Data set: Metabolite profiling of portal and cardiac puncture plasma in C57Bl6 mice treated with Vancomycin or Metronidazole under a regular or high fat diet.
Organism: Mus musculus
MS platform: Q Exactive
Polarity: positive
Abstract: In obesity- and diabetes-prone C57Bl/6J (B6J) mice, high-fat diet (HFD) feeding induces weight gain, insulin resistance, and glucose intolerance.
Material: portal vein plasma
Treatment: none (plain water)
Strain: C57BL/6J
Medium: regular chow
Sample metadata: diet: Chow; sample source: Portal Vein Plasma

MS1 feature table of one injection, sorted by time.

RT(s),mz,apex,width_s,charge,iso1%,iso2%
423,160.107,6.6e5,3,1,8,-
424,116.081,7.6e5,3,1,4,-
424,83.060,2.9e5,7,-,-,-
424,146.979,2.3e5,5,-,-,-
424,130.086,1.6e6,2,1,6,22
425,780.544,2.7e5,4,1,50,-
425,192.158,4.9e5,4,1,12,-
425,87.099,8.7e5,4,-,-,-
425,151.096,3.0e5,22,-,-,-
425,135.101,2.1e5,23,-,-,-
426,329.140,6.1e5,4,1,12,-
426,237.085,2.7e5,4,-,-,-
426,482.216,2.7e5,4,1,28,-
426,244.051,2.5e5,4,-,-,-
426,397.127,2.3e5,4,-,-,-
426,133.098,3.4e5,4,-,-,-
426,173.127,2.3e5,4,-,-,-
427,312.038,3.6e5,5,-,-,-
427,177.068,3.0e5,4,-,-,-
427,118.097,3.2e5,4,-,-,-
427,150.057,9.3e5,1,-,-,-
428,116.143,1.8e5,4,-,-,-
428,133.105,2.9e6,1,-,-,-
429,783.630,6.1e5,5,1,44,-
429,104.052,4.7e5,1,-,-,-
429,652.406,3.7e5,4,-,-,-
430,130.049,3.1e5,4,-,-,-
430,189.086,1.5e6,4,1,7,-
430,211.068,4.0e5,5,-,-,-
430,172.059,3.1e5,4,-,-,-
430,170.024,2.9e5,5,1,6,-
430,368.717,2.5e5,4,2,55,-
430,130.086,2.4e6,4,1,7,-
430,148.042,2.2e6,6,1,6,6
430,799.661,9.5e5,6,-,-,-
430,166.052,7.7e5,5,1,7,4
431,133.031,2.6e6,3,1,6,5
431,104.052,7.9e5,3,1,5,5
431,736.426,6.9e5,4,1,40,11
431,771.630,2.3e5,4,1,46,-
431,184.072,5.0e5,14,1,6,-
431,377.230,1.1e6,4,2,38,-
431,194.021,8.3e5,4,1,7,5
431,758.616,3.2e5,4,-,-,-
431,302.194,3.2e5,4,1,18,-
432,773.645,6.3e5,6,1,47,14
432,757.614,6.2e5,4,-,-,-
432,344.226,1.9e5,4,1,10,-
432,214.084,2.0e5,6,-,-,-
433,759.630,1.1e6,5,1,49,13
433,273.088,3.0e5,3,1,16,-
434,482.216,1.9e5,3,1,20,-
434,133.098,1.8e5,3,-,-,-
434,727.562,3.1e5,8,1,41,-
434,114.091,8.6e5,5,-,-,-
434,329.140,3.9e5,3,1,13,-
434,730.587,3.7e5,5,-,-,-
434,312.038,2.7e5,4,-,-,-
434,397.127,2.2e5,3,-,-,-
434,244.051,1.9e5,3,-,-,-
434,123.091,4.9e5,3,-,-,-
434,177.068,1.9e5,4,-,-,-
435,706.583,3.7e5,7,1,27,-
435,260.122,3.2e5,3,-,-,-
435,731.600,1.8e6,4,1,42,12
435,729.584,8.5e5,5,-,-,-
435,753.580,3.1e5,4,1,42,-
435,364.103,2.8e5,6,-,-,-
436,90.976,4.8e5,14,-,-,-
436,717.584,2.1e5,4,1,51,-
437,78.171,2.4e5,2,-,-,-
437,123.091,9.9e5,2,-,-,-
437,165.113,1.8e5,21,-,-,-
437,78.284,1.8e5,2,-,-,-
437,116.106,1.7e6,1,-,-,-
438,726.052,2.0e5,4,-,-,-
438,240.179,1.9e5,14,1,15,-
438,114.091,1.4e6,6,1,7,-
438,78.173,6.2e5,4,-,-,-
438,443.295,4.6e5,3,1,25,-
438,78.172,4.3e5,4,-,-,-
438,78.284,2.4e5,2,-,-,-
438,245.221,1.7e5,3,1,17,-
439,171.148,2.0e6,3,-,-,-
439,236.163,2.4e5,4,1,18,-
439,130.108,2.8e5,7,-,-,-
439,117.110,3.6e5,2,-,-,-
439,719.564,2.1e5,4,1,43,21
439,140.999,2.5e5,6,-,-,-
440,90.976,1.2e6,2,-,-,-
440,780.451,2.5e5,4,1,38,-
440,696.431,1.9e5,3,1,37,-
440,357.233,2.5e5,3,2,43,-
440,390.730,2.1e5,3,2,47,-
441,399.243,1.3e6,3,2,38,-
441,689.553,9.4e5,3,1,45,10
441,98.096,2.6e5,4,-,-,-
441,401.721,3.4e5,2,2,34,-
441,85.076,2.6e5,3,-,-,-
442,725.550,2.8e6,6,1,41,-
442,675.537,1.8e5,4,1,33,-
442,723.534,8.0e5,2,1,55,-
442,711.534,6.2e5,2,1,49,13
442,793.537,4.6e5,6,1,41,11
442,209.084,4.1e5,3,-,-,-
442,697.518,3.3e5,2,1,45,-
442,785.406,2.5e5,3,1,34,-
442,242.924,1.8e5,3,-,-,-
443,232.113,2.2e5,3,-,-,-
443,403.052,6.0e5,3,1,23,42
443,737.352,6.8e5,6,-,-,-
443,568.889,6.6e5,7,-,-,-
444,771.345,7.0e5,6,-,-,-
444,772.848,4.8e5,6,-,-,-
444,70.540,4.5e5,6,-,-,-
444,261.129,2.5e5,6,-,-,-
444,85.646,1.8e5,6,-,-,-
444,202.179,6.0e5,3,1,11,-
444,736.850,2.4e6,6,-,-,-
444,668.864,1.8e6,6,1,12,-
444,78.094,3.5e5,6,-,-,-
444,635.372,2.4e5,2,-,-,-
444,78.092,2.1e5,6,-,-,-
444,157.083,1.8e5,4,-,-,-
445,90.980,9.4e5,4,-,-,-
445,92.980,5.7e5,7,-,-,-
445,90.980,4.5e5,2,-,-,-
445,85.648,2.8e5,6,-,-,-
445,70.539,2.4e5,6,-,-,-
445,90.981,2.0e5,2,-,-,-
445,364.928,9.6e5,7,-,-,-
445,160.967,6.8e5,7,-,-,-
445,600.878,5.0e5,4,-,-,-
445,90.973,8.7e5,6,-,-,-
445,669.366,4.9e5,6,2,45,-
445,185.114,4.4e5,7,-,-,-
446,135.002,8.6e5,7,-,-,-
446,270.976,3.2e5,7,-,-,-
446,236.070,1.4e6,7,1,16,-
446,500.902,8.5e5,7,-,-,-
446,101.003,3.7e5,6,-,-,-
446,216.921,2.2e5,2,-,-,-
446,362.904,3.7e5,5,-,-,-
446,737.853,3.3e5,5,-,-,-
446,277.096,2.3e5,3,-,-,-
447,159.966,1.9e6,7,-,-,-
447,226.962,1.7e6,6,-,-,-
447,296.941,4.9e5,6,-,-,-
447,630.441,4.1e5,6,-,-,-
447,363.927,2.6e6,7,-,-,-
447,294.930,2.3e5,2,-,-,-
447,304.057,2.3e5,6,-,-,-
447,132.002,1.7e6,7,-,-,-
447,295.940,1.2e6,7,-,-,-
447,146.091,8.9e5,3,-,-,-
447,105.042,7.9e5,7,-,-,-
447,704.861,4.4e5,6,-,-,-
447,226.935,8.0e5,7,-,-,-
447,703.358,5.8e5,6,-,-,-
447,669.867,2.9e5,2,-,-,-
448,158.957,6.2e5,5,-,-,-
448,199.989,3.3e5,7,-,-,-
448,299.104,3.9e5,3,1,18,-
449,321.085,2.0e5,2,-,-,-
449,343.067,2.0e5,1,-,-,-
449,262.066,5.3e5,4,-,-,-
449,104.106,1.5e6,2,-,-,-
450,145.108,1.2e6,3,1,8,-
450,173.077,6.9e5,6,-,-,-
450,217.103,5.5e5,12,-,-,-
450,628.426,2.9e5,3,1,33,-
450,72.080,1.0e6,1,-,-,-
450,118.122,3.0e5,4,-,-,-
450,780.543,2.0e5,7,1,49,-
450,242.924,2.5e5,7,-,-,-
451,104.106,2.4e6,2,-,-,-
451,175.070,2.5e5,6,-,-,-
451,423.734,2.4e5,3,-,-,-
451,569.970,2.8e5,3,-,-,-
451,433.997,8.3e5,3,1,13,-
451,80.130,7.7e5,1,-,-,-
451,501.984,5.6e5,4,1,11,-
451,637.956,1.8e5,3,-,-,-
451,670.397,1.8e5,3,1,33,-
452,366.009,8.2e5,3,1,9,-
452,130.085,6.6e5,2,-,-,-
452,178.992,2.6e5,10,-,-,-
452,142.085,2.5e5,5,-,-,-
452,261.143,5.4e5,3,1,17,-
452,505.070,3.0e5,3,1,21,-
452,379.246,2.6e5,4,2,53,-
452,283.124,1.8e5,3,-,-,-
452,230.036,2.2e6,3,1,6,-
452,369.095,1.6e6,3,1,14,2
452,222.147,3.6e5,3,1,21,-
452,437.083,3.4e5,3,1,16,-
452,573.057,2.2e5,3,-,-,-
452,301.109,1.1e6,3,1,11,-
452,421.256,9.7e5,4,2,50,-
452,580.429,9.5e5,3,1,32,10
